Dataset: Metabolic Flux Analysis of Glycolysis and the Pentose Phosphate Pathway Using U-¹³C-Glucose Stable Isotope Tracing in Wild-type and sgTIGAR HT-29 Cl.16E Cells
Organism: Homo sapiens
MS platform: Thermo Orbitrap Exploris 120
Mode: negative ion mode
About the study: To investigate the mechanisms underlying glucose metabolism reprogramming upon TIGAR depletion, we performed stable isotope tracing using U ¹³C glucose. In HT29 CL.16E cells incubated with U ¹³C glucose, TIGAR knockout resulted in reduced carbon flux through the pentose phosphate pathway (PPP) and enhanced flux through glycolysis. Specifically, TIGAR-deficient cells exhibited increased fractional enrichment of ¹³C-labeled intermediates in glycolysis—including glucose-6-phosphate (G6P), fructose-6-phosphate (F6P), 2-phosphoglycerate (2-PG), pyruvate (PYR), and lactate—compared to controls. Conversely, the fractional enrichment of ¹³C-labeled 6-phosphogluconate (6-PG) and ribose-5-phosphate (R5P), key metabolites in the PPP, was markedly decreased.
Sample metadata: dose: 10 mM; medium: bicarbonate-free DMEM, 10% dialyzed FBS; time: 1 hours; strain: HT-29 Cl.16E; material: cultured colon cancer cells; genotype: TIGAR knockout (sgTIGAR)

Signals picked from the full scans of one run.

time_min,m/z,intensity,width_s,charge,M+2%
5.59,953.5786,5.4e5,2,2,-
5.59,305.5436,4.6e5,2,2,-
5.59,942.5870,4.5e5,2,2,-
5.59,632.0693,4.5e5,2,1,-
5.59,151.5198,4.1e5,2,-,-
5.59,726.0344,3.8e5,2,1,-
5.59,956.5889,3.0e5,2,1,-
5.59,961.5642,3.0e5,2,-,-
5.59,617.0589,2.9e5,2,-,-
5.59,945.5963,2.5e5,2,1,-
5.59,880.0576,2.4e5,2,-,-
5.59,194.0298,2.1e5,2,-,-
5.59,643.0608,1.9e5,2,-,-
5.60,203.0866,1.1e6,2,-,-
5.60,96.9696,1.0e6,2,-,-
5.60,710.0610,7.7e5,3,1,-
5.60,201.0710,6.7e5,2,1,19
5.60,217.0030,5.8e5,18,-,-
5.60,631.0661,5.1e5,3,-,-
5.60,101.0243,4.4e5,1,-,-
5.60,688.9966,3.0e5,2,-,-
5.60,282.0384,2.8e5,4,-,-
5.60,168.9813,2.7e5,2,-,-
5.60,636.0436,2.5e5,2,1,-
5.60,158.9391,2.4e5,3,-,-
5.60,688.0646,2.3e5,2,1,-
5.60,631.5672,1.8e5,2,-,-
5.60,271.9261,8.4e5,2,1,-
5.60,168.9893,8.0e5,4,-,-
5.60,196.8949,4.1e5,2,-,-
5.60,172.0008,2.7e5,2,-,-
5.60,733.0444,2.3e5,3,-,-
5.60,964.5708,2.2e5,2,2,-
5.60,558.0646,2.1e5,2,-,-
5.60,111.0088,1.4e6,2,1,-
5.60,134.8947,9.0e5,3,-,-
5.60,160.0251,2.9e5,2,-,-
5.60,173.0091,2.6e5,2,-,-
5.60,116.0256,2.3e5,2,-,-
5.61,231.0623,1.2e6,1,1,-
5.61,145.0143,3.4e5,2,-,-
5.61,167.0462,3.1e5,1,-,-
5.61,203.0231,3.0e5,18,-,-
5.62,146.9660,7.6e5,1,-,-
5.62,300.0490,1.0e6,3,1,-
5.63,379.0860,3.5e5,4,2,-
5.63,444.0279,2.0e5,3,-,-
5.63,197.0398,6.2e5,1,-,-
5.63,115.0037,4.6e5,5,-,-
5.63,115.0221,3.1e5,1,-,-
5.63,759.1794,2.4e5,3,1,-
5.63,526.0309,1.7e5,4,-,-
5.64,133.0143,1.6e6,2,-,-
5.64,635.1225,8.1e5,1,-,-
5.64,636.1259,7.4e5,1,-,-
5.64,630.1058,5.1e5,1,-,-
5.64,173.0091,4.1e5,1,-,-
5.64,631.1092,3.9e5,1,-,-
5.64,649.0778,3.8e5,2,1,13
5.64,391.0215,3.7e5,2,-,-
5.64,681.0935,3.6e5,2,1,25
5.64,112.0121,3.5e5,1,-,-
5.64,116.0256,3.3e5,2,-,-
5.64,319.0586,3.0e5,2,-,-
5.64,70.7925,2.8e5,1,-,-
5.64,168.9813,2.8e5,2,-,-
5.64,87.0087,2.7e5,2,-,-
5.64,74.0247,2.2e5,5,-,-
5.64,114.0188,1.9e5,1,-,-
5.64,335.0263,1.6e6,3,1,4
5.64,654.0946,1.3e6,2,1,14
5.64,196.0365,1.0e6,1,-,-
5.64,659.1114,8.8e5,2,1,20
5.64,195.0331,6.4e5,1,-,-
5.64,396.0383,6.2e5,2,1,-
5.64,676.0767,5.8e5,2,1,13
5.64,112.0517,5.1e5,3,-,-
5.64,70.2351,3.8e5,1,-,-
5.64,417.0293,3.6e5,3,1,-
5.64,113.0155,3.1e5,1,-,-
5.64,415.9795,2.8e5,1,-,-
5.64,995.1446,2.7e5,2,1,35
5.64,698.0581,2.6e5,2,1,-
5.64,342.0721,2.3e5,2,-,-
5.64,403.0385,2.2e5,3,-,-
5.64,314.0417,2.2e5,2,-,-
5.64,356.0167,2.1e5,2,-,-
5.64,990.1277,2.1e5,2,1,32
5.64,416.9829,2.0e5,1,-,-
5.64,973.1626,2.0e5,2,1,-
5.64,703.0755,2.0e5,2,1,-
5.64,138.9801,1.9e5,2,-,-
5.64,657.1047,1.8e5,2,1,-
5.64,174.0407,8.0e5,2,1,11
5.64,422.0460,6.2e5,3,1,-
5.64,88.0404,3.3e5,4,-,-
5.64,75.0088,2.3e5,2,-,-
5.64,131.0350,2.0e5,2,-,-
5.64,338.0364,2.0e5,2,-,-
5.65,156.0302,2.4e5,2,-,-
5.65,149.0359,2.1e5,2,-,-
5.65,74.0248,2.1e5,3,-,-
5.66,85.0295,4.4e5,2,-,-
5.66,202.0263,2.8e5,19,-,-
5.66,251.0036,1.9e5,2,-,-
5.66,232.0075,2.7e5,2,-,-
5.66,103.0401,2.4e5,2,-,-
5.66,195.9058,2.0e5,2,-,-
5.67,146.9660,1.1e6,1,-,-
5.67,168.0431,8.8e5,3,1,-
5.67,134.8947,4.5e5,4,-,-
5.67,143.9915,2.2e5,2,-,-
5.67,250.0462,1.8e5,2,-,-
5.67,116.9286,5.8e5,3,-,-
5.67,243.0986,2.1e5,2,-,-
5.68,160.0251,5.0e5,1,-,-
5.68,282.9578,2.7e5,1,-,-
5.68,415.0624,2.3e5,1,-,-
5.68,229.0830,2.1e5,2,-,-
5.68,366.9907,2.0e5,10,-,-
5.68,111.0088,1.1e6,9,-,-
5.68,193.0264,7.0e5,6,1,-
5.68,576.8052,3.5e5,2,-,-
5.68,572.9771,2.4e5,1,-,-
5.68,136.0074,2.2e5,1,-,-
5.68,438.0198,1.8e5,4,-,-
5.69,426.0128,1.2e6,1,1,-
5.69,453.0181,7.9e5,2,-,-
5.69,174.9467,4.1e5,1,-,-
5.69,168.9812,4.0e5,2,-,-
5.69,416.0379,3.0e5,2,-,-
5.69,550.9951,3.0e5,1,-,-
5.69,670.9544,2.7e5,1,-,-
5.69,302.0517,2.5e5,4,1,-
5.69,234.0286,1.8e5,1,-,-
5.69,98.9738,1.4e6,1,-,-
5.69,202.9689,9.7e5,1,-,-
5.69,393.1086,4.6e5,2,-,-
5.69,316.8690,1.8e6,4,-,-
5.69,338.9887,8.2e5,5,-,-
5.69,258.9264,4.0e5,3,-,-
5.69,552.9589,2.9e5,1,-,-
5.69,275.0449,2.7e5,2,-,-
5.69,554.7791,2.6e5,4,-,-
5.70,330.8794,6.5e5,3,-,-
5.70,88.0404,3.1e5,6,-,-
5.70,804.2176,2.4e5,3,-,-
5.70,586.8540,5.3e5,3,-,-
5.70,232.9024,5.0e5,5,-,-
5.70,298.8583,4.1e5,3,-,-
5.70,178.9726,4.0e5,8,-,-
5.70,264.9520,3.6e5,4,-,-
5.70,654.7633,3.3e5,4,-,-
5.70,247.0320,3.0e5,4,-,-
5.70,296.8823,2.8e5,4,-,-
5.70,420.8680,2.5e5,4,-,-
5.70,211.0013,2.4e5,3,-,-
5.70,676.7453,2.2e5,5,-,-
5.70,634.7454,2.1e5,3,-,-
5.70,92.0345,1.9e5,12,-,-
5.70,452.8019,1.8e5,4,-,-
5.71,412.8822,1.6e6,5,-,-
5.71,412.8697,1.5e6,4,-,-
5.71,201.0710,1.2e6,3,1,19
5.71,202.9323,7.4e5,4,-,-
5.71,388.9446,7.3e5,2,-,-
5.71,534.8048,6.5e5,3,-,-
5.71,260.9391,6.2e5,4,-,-
5.71,160.9297,4.7e5,3,-,-
5.71,608.8359,4.1e5,3,-,-
5.71,610.7996,3.5e5,4,-,-
5.71,706.8126,2.9e5,3,-,-
5.71,428.8562,2.6e5,4,-,-
5.71,279.9491,2.4e5,3,-,-
5.71,732.7222,2.3e5,3,-,-
5.71,652.7558,2.2e5,3,-,-
5.71,607.3710,2.1e5,3,-,-
5.71,344.0055,1.9e5,3,-,-
5.71,488.8773,1.1e6,4,-,-
5.71,684.8308,3.3e5,2,-,-
5.71,300.9092,2.8e5,4,-,-
5.71,458.8098,2.3e5,4,-,-
5.71,218.9327,2.2e5,3,-,-
5.71,632.7823,1.8e5,4,-,-
5.72,336.8874,1.5e6,8,-,-
5.72,397.8896,5.6e5,4,-,-
5.72,434.8518,4.0e5,7,-,-
5.72,318.9199,4.0e5,4,-,-
5.72,97.9738,3.6e5,4,-,-
5.72,804.7901,3.0e5,3,-,-
5.72,290.9677,2.3e5,6,-,-
5.72,237.9023,2.2e5,4,-,-
5.72,618.7853,2.0e5,2,-,-
5.72,254.9133,1.1e6,4,-,-
5.72,174.9469,8.1e5,6,-,-
5.72,510.8589,6.4e5,4,-,-
5.72,556.7867,4.1e5,4,-,-
5.72,413.8704,2.8e5,2,-,-
5.73,296.8948,1.0e6,4,-,-
5.73,179.8843,3.0e5,3,-,-
5.73,521.9834,2.5e5,4,-,-
5.73,276.8611,2.1e5,2,-,-
5.73,296.8694,2.0e5,2,-,-
5.73,728.7952,4.4e5,5,-,-
5.73,474.8126,2.5e5,4,-,-
5.73,752.7409,2.5e5,2,-,-
5.73,308.9782,2.4e5,4,-,-
5.73,259.0224,2.1e5,2,-,-
5.73,424.0491,1.9e5,2,-,-
5.73,578.7689,1.9e5,2,-,-
5.73,176.9319,6.6e5,2,-,-
5.73,120.0316,2.9e5,38,-,-
5.73,356.8614,2.3e5,3,-,-
5.73,518.8448,2.3e5,4,-,-
5.73,201.9360,2.0e5,4,-,-
5.74,116.0717,3.2e5,34,-,-
5.74,178.9602,3.1e5,9,-,-
5.74,197.8950,1.7e6,4,1,-
5.74,188.9533,2.4e5,3,-,-
5.75,630.8183,6.6e5,7,-,-
5.75,234.0286,5.9e5,2,-,-
5.75,74.0248,2.7e5,3,-,-
5.75,826.7712,2.3e5,4,-,-
5.75,548.8154,2.0e5,7,-,-
5.75,532.8410,1.1e6,7,-,-
5.75,535.0372,7.3e5,2,-,-
5.75,848.7538,2.5e5,4,-,-
5.75,581.8284,2.1e5,3,-,-
5.76,152.9864,8.9e5,2,-,-
5.76,265.1479,4.6e5,6,1,-
5.76,450.8382,3.0e5,7,-,-
5.76,690.7969,2.0e5,2,-,-
5.76,434.8641,1.8e6,7,-,-
5.76,592.8198,2.0e5,4,-,-
5.76,668.7743,2.0e5,4,-,-
5.76,711.1165,1.8e5,2,-,-
5.77,532.8286,2.8e5,8,-,-
5.77,870.7353,2.2e5,3,-,-
5.77,290.0882,1.7e6,2,1,-
5.77,293.0982,9.6e5,2,1,-
5.77,322.0445,6.5e5,2,1,-
5.77,733.0990,2.7e5,2,1,-
5.78,198.8932,5.0e5,8,-,-
5.78,166.9751,4.6e5,2,-,-
5.78,370.0544,2.2e5,2,-,-
5.78,194.9004,8.0e5,7,-,-
5.78,652.8008,7.1e5,4,-,-
5.78,750.7775,3.9e5,5,-,-
5.78,296.9825,3.8e5,4,-,-
5.78,229.0119,3.8e5,5,-,-
5.78,117.0101,2.4e5,1,-,-
5.78,134.8947,2.1e5,4,-,-
5.78,554.8104,1.8e5,4,-,-
5.78,554.8230,9.2e5,4,-,-
5.78,318.8768,6.7e5,8,-,-
5.78,576.8051,3.3e5,3,-,-
5.78,674.7825,3.2e5,4,-,-
5.78,772.7598,2.9e5,4,-,-
5.78,352.8612,2.1e5,8,-,-
5.78,570.7971,2.0e5,4,-,-
5.79,71.0139,1.4e6,1,-,-
5.79,456.8462,7.6e5,4,-,-
5.79,296.8202,2.3e5,3,-,-
5.79,238.9770,4.8e5,2,-,-
5.80,89.0244,8.1e5,2,-,-
5.80,247.0320,2.8e5,2,-,-
5.80,402.9949,1.8e6,2,1,-
5.80,141.0170,1.5e6,4,-,-
5.80,275.0216,1.0e6,2,1,22
5.80,331.9478,3.7e5,2,-,-
5.80,810.9864,2.7e5,1,-,-
5.80,274.0253,2.2e5,3,-,-
5.80,789.0043,2.0e5,2,-,-
5.80,569.0509,1.9e5,2,-,-
5.80,174.9884,1.7e5,9,-,-
5.81,691.0269,1.6e6,2,1,6
5.81,593.0497,1.1e6,2,1,-
5.81,713.0091,5.3e5,1,-,-
5.81,568.0578,6.6e5,2,1,-
5.81,545.9809,5.6e5,1,1,-
5.81,323.0287,3.5e5,2,-,-
5.81,547.9232,3.1e5,1,-,-
5.81,535.0371,2.3e5,2,-,-
5.81,643.9582,2.1e5,1,-,-
5.82,201.0255,1.6e6,6,-,-
5.82,241.0119,8.2e5,2,-,-
5.82,804.0858,5.4e5,1,-,-
5.82,575.0808,4.9e5,2,-,-
5.82,448.0040,4.4e5,2,1,-
5.82,427.9642,4.2e5,1,-,-
5.82,130.0874,3.6e5,96,-,-
5.82,660.9824,2.6e5,1,-,-
5.82,136.0243,1.5e6,2,1,-
5.82,659.0399,3.9e5,1,1,-
5.82,114.0561,3.2e5,9,-,-
5.82,638.9997,3.0e5,2,-,-
5.82,430.0355,2.4e5,2,-,-
5.82,848.0931,2.0e5,2,-,-
5.83,120.9809,1.3e6,1,-,-
5.83,508.0126,6.0e5,2,1,-
5.83,195.0331,5.8e5,1,-,-
5.83,429.0320,3.6e5,2,-,-
5.83,274.0085,2.6e5,3,-,-
5.83,850.0358,2.5e5,3,-,-
5.83,73.0206,2.4e5,5,-,-
5.83,637.0577,5.1e5,2,1,-
5.83,523.0125,3.3e5,2,-,-
5.83,755.0748,2.8e5,3,1,-
5.83,409.9537,2.5e5,4,-,-
5.83,89.0244,1.2e6,4,1,6
5.83,519.0412,1.1e6,3,1,-
5.83,308.0055,7.6e5,3,-,-
5.83,197.0398,6.6e5,2,-,-
5.83,87.0087,4.9e5,7,-,-
5.83,150.9707,4.4e5,2,-,-
5.83,271.9843,3.5e5,2,-,-
5.83,194.0297,3.2e5,2,-,-
5.83,72.0172,3.1e5,5,-,-
5.83,170.9770,2.5e5,2,-,-
5.83,959.6438,2.1e5,1,-,-
5.83,892.1242,2.1e5,1,-,-
5.84,501.0307,1.7e6,2,1,-
5.84,232.0105,1.6e6,3,1,-
5.84,158.9254,1.5e6,3,-,-
5.84,654.0823,1.2e6,2,1,-
5.84,865.1181,1.1e6,2,1,8
5.84,443.0463,9.7e5,3,1,-
5.84,730.0770,7.7e5,2,1,-
5.84,72.9931,7.2e5,5,-,-
5.84,311.9768,7.0e5,3,1,-
5.84,941.1126,5.7e5,2,1,-
5.84,403.0537,4.4e5,2,-,-
5.84,200.9472,4.2e5,2,-,-
5.84,113.0155,3.8e5,4,-,-
5.84,377.0336,3.7e5,3,-,-
5.84,387.9718,3.3e5,2,-,-
5.84,614.0893,3.1e5,2,-,-
5.84,903.1148,2.6e5,1,-,-
5.84,114.0188,2.5e5,5,-,-
5.84,712.0664,2.4e5,2,-,-
5.84,948.6540,2.3e5,1,-,-
5.84,997.6420,2.3e5,2,2,-
5.84,195.9921,2.0e5,4,-,-
5.84,70.2337,1.9e5,2,-,-
5.84,136.0243,1.7e6,5,-,-
5.84,112.0517,1.4e6,2,-,-
5.84,963.0946,4.6e5,2,1,-
5.84,116.0256,3.9e5,5,-,-
5.84,88.0404,3.5e5,3,-,-
5.84,102.9703,2.3e5,2,-,-
5.84,1008.6324,1.9e5,2,-,-
5.84,476.0781,1.8e5,2,-,-
5.85,259.0224,6.6e5,2,-,-
5.85,112.0122,4.3e5,6,-,-
5.85,405.9823,1.9e5,4,-,-
5.85,265.0426,1.8e6,2,-,-
5.85,195.0331,8.0e5,2,-,-
5.85,752.0597,6.9e5,3,1,-
5.85,134.0472,3.6e5,6,-,-
5.85,244.9973,3.5e5,2,-,-
5.85,676.0642,3.2e5,2,-,-
5.85,887.1000,2.5e5,3,1,-
5.86,541.0231,6.6e5,4,1,-
5.86,872.0183,2.6e5,1,-,-
5.86,985.0758,2.5e5,3,-,-
5.86,300.8662,2.3e5,4,-,-
5.86,96.9601,2.1e5,3,-,-
5.86,112.0517,1.3e6,7,1,-
5.86,196.0365,1.1e6,3,-,-
5.86,197.0398,8.0e5,3,-,-
5.86,351.9693,4.6e5,2,-,-
5.86,774.0417,3.3e5,2,-,-
5.86,563.0051,3.2e5,2,-,-
5.86,639.0002,2.6e5,2,-,-
5.86,175.0248,2.2e5,4,-,-
5.87,329.9874,6.1e5,4,-,-
5.87,424.0490,4.9e5,3,-,-
5.87,660.9829,2.8e5,1,-,-
5.87,296.8948,2.7e5,2,-,-
5.87,427.9642,2.4e5,2,-,-
5.87,497.1017,2.2e5,2,-,-
5.87,471.9281,2.1e5,2,-,-
5.87,682.9647,1.7e5,1,-,-
5.87,318.8768,4.5e5,4,-,-
5.87,547.9230,2.3e5,2,-,-
5.87,449.9463,2.2e5,2,-,-
5.87,219.0623,3.3e5,2,1,-
5.87,128.0354,3.2e5,2,-,-
5.88,216.9285,3.4e5,5,-,-
5.88,116.9286,3.6e5,2,-,-
5.89,467.0913,4.4e5,2,1,22
5.89,88.0404,2.9e5,2,-,-
5.89,576.8052,1.8e5,4,-,-
5.89,149.0092,2.1e5,3,-,-
5.90,168.9894,6.8e5,5,-,-
5.90,336.8874,3.0e5,6,-,-
5.90,203.0674,1.8e5,2,-,-
5.90,456.8462,3.1e5,6,-,-
5.90,331.9478,2.8e5,4,-,-
5.91,175.0158,2.7e5,1,-,-
